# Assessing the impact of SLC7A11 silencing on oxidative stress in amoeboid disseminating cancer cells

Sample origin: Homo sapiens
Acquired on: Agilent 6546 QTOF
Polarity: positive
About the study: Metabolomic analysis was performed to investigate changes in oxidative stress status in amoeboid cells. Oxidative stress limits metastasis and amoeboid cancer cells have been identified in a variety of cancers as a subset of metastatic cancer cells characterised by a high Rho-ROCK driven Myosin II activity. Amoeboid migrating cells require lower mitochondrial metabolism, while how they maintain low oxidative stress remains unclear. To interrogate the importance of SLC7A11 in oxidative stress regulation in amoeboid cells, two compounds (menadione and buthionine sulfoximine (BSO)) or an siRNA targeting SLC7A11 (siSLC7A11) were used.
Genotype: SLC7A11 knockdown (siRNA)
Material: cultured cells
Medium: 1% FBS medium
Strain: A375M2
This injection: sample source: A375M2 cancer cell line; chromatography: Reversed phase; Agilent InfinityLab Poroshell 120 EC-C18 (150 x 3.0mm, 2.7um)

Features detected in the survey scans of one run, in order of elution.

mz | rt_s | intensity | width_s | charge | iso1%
349.131 | 1013 | 6.7e3 | 7 | - | -
293.068 | 1013 | 6.7e3 | 5 | - | -
293.172 | 1013 | 5.2e3 | 6 | - | -
232.110 | 1014 | 9.8e3 | 7 | - | -
339.785 | 1015 | 7.0e3 | 9 | 3 | 70
339.826 | 1015 | 7.0e3 | 7 | - | -
339.938 | 1015 | 6.2e3 | 9 | - | -
340.013 | 1015 | 5.9e3 | 10 | - | -
290.282 | 1016 | 1.9e4 | 9 | 1 | 28
342.370 | 1016 | 1.4e4 | 7 | - | -
268.298 | 1016 | 1.0e4 | 8 | 1 | 30
470.356 | 1016 | 7.1e3 | 5 | - | -
339.868 | 1016 | 7.0e3 | 8 | - | -
339.965 | 1016 | 6.7e3 | 9 | - | -
340.055 | 1016 | 6.5e3 | 10 | - | -
340.626 | 1016 | 6.0e3 | 8 | - | -
339.988 | 1016 | 5.7e3 | 9 | - | -
339.745 | 1016 | 5.7e3 | 9 | 3 | 84
340.034 | 1016 | 5.6e3 | 9 | - | -
240.267 | 1016 | 5.2e3 | 9 | - | -
256.262 | 1017 | 1.6e4 | 10 | 1 | 20
310.309 | 1017 | 1.1e4 | 8 | - | -
252.266 | 1017 | 9.6e3 | 8 | - | -
339.895 | 1017 | 8.8e3 | 6 | - | -
224.236 | 1017 | 8.5e3 | 10 | - | -
126.091 | 1017 | 7.8e3 | 7 | - | -
339.874 | 1017 | 7.6e3 | 9 | - | -
340.580 | 1017 | 7.3e3 | 8 | 2 | 38
339.861 | 1017 | 7.0e3 | 5 | 3 | 95
339.850 | 1017 | 6.9e3 | 8 | - | -
339.944 | 1017 | 6.9e3 | 9 | - | -
340.133 | 1017 | 6.9e3 | 7 | - | -
127.122 | 1017 | 6.8e3 | 8 | - | -
339.904 | 1017 | 6.7e3 | 8 | - | -
339.773 | 1017 | 6.2e3 | 7 | 3 | 78
340.008 | 1017 | 6.1e3 | 6 | - | -
340.602 | 1017 | 5.9e3 | 7 | 2 | 43
339.983 | 1017 | 5.4e3 | 10 | - | -
339.917 | 1017 | 5.4e3 | 9 | - | -
340.880 | 1017 | 5.2e3 | 5 | 3 | 61
339.644 | 1018 | 1.7e4 | 8 | 2 | 53
361.316 | 1018 | 1.7e4 | 7 | 1 | 26
339.664 | 1018 | 1.3e4 | 9 | 3 | 35
339.688 | 1018 | 1.2e4 | 9 | 3 | 46
339.778 | 1018 | 7.6e3 | 10 | 3 | 64
339.712 | 1018 | 7.6e3 | 8 | - | -
339.762 | 1018 | 7.4e3 | 9 | - | -
339.703 | 1018 | 7.2e3 | 5 | 3 | 69
339.927 | 1018 | 6.5e3 | 7 | - | -
339.888 | 1018 | 6.3e3 | 9 | - | -
339.837 | 1018 | 6.1e3 | 6 | - | -
340.610 | 1018 | 5.2e3 | 9 | 3 | 76
369.186 | 1020 | 6.1e3 | 8 | - | -
587.300 | 1023 | 6.7e3 | 25 | 1 | 48
277.176 | 1023 | 5.7e3 | 16 | - | -
374.323 | 1023 | 5.1e3 | 6 | - | -
449.146 | 1024 | 1.7e4 | 5 | 1 | 24
371.325 | 1024 | 1.3e4 | 7 | 1 | 29
365.311 | 1024 | 9.3e3 | 5 | 1 | 36
316.319 | 1024 | 7.6e3 | 5 | - | -
298.309 | 1024 | 6.6e3 | 6 | - | -
511.248 | 1024 | 5.6e3 | 6 | 1 | 38
490.358 | 1025 | 1.4e4 | 5 | 1 | 38
372.309 | 1025 | 8.1e3 | 4 | - | -
468.377 | 1025 | 7.3e3 | 5 | - | -
393.306 | 1025 | 6.4e3 | 7 | - | -
537.206 | 1025 | 5.2e3 | 4 | - | -
515.354 | 1026 | 6.2e3 | 9 | 1 | 35
338.260 | 1026 | 6.0e3 | 6 | - | -
513.264 | 1028 | 1.1e4 | 12 | 1 | 32
462.840 | 1028 | 5.1e3 | 47 | - | -
416.350 | 1029 | 6.2e3 | 9 | 1 | 38
808.577 | 1029 | 5.1e3 | 43 | - | -
456.197 | 1030 | 7.6e3 | 12 | 1 | 42
380.253 | 1030 | 7.2e3 | 7 | 1 | 27
402.235 | 1030 | 6.7e3 | 5 | 1 | 34
258.277 | 1031 | 1.9e4 | 6 | 1 | 27
898.314 | 1031 | 5.6e3 | 9 | 1 | 57
319.056 | 1032 | 1.7e4 | 9 | 1 | 17
311.305 | 1032 | 1.2e4 | 6 | 1 | 22
179.105 | 1032 | 5.2e3 | 7 | - | -
786.594 | 1032 | 5.0e3 | 43 | - | -
426.366 | 1034 | 2.1e4 | 8 | 1 | 32
423.197 | 1034 | 5.9e3 | 7 | 1 | 29
554.594 | 1034 | 5.7e3 | 67 | - | -
355.366 | 1034 | 5.6e3 | 20 | - | -
287.084 | 1035 | 1.4e4 | 92 | - | -
507.196 | 1035 | 1.2e4 | 7 | 1 | 30
315.154 | 1035 | 6.9e3 | 7 | - | -
448.348 | 1036 | 1.2e4 | 7 | 1 | 29
256.298 | 1036 | 1.2e4 | 6 | 1 | 23
351.193 | 1036 | 6.2e3 | 6 | - | -
412.351 | 1037 | 1.2e4 | 5 | 1 | 38
848.535 | 1037 | 7.8e3 | 5 | - | -
851.393 | 1037 | 5.9e3 | 4 | - | -
415.209 | 1038 | 1.2e4 | 6 | 1 | 26
867.366 | 1038 | 1.2e4 | 5 | 1 | 65
951.593 | 1038 | 6.6e3 | 6 | 1 | 89
967.586 | 1038 | 6.4e3 | 6 | 1 | 44
460.266 | 1038 | 5.5e3 | 5 | 1 | 41
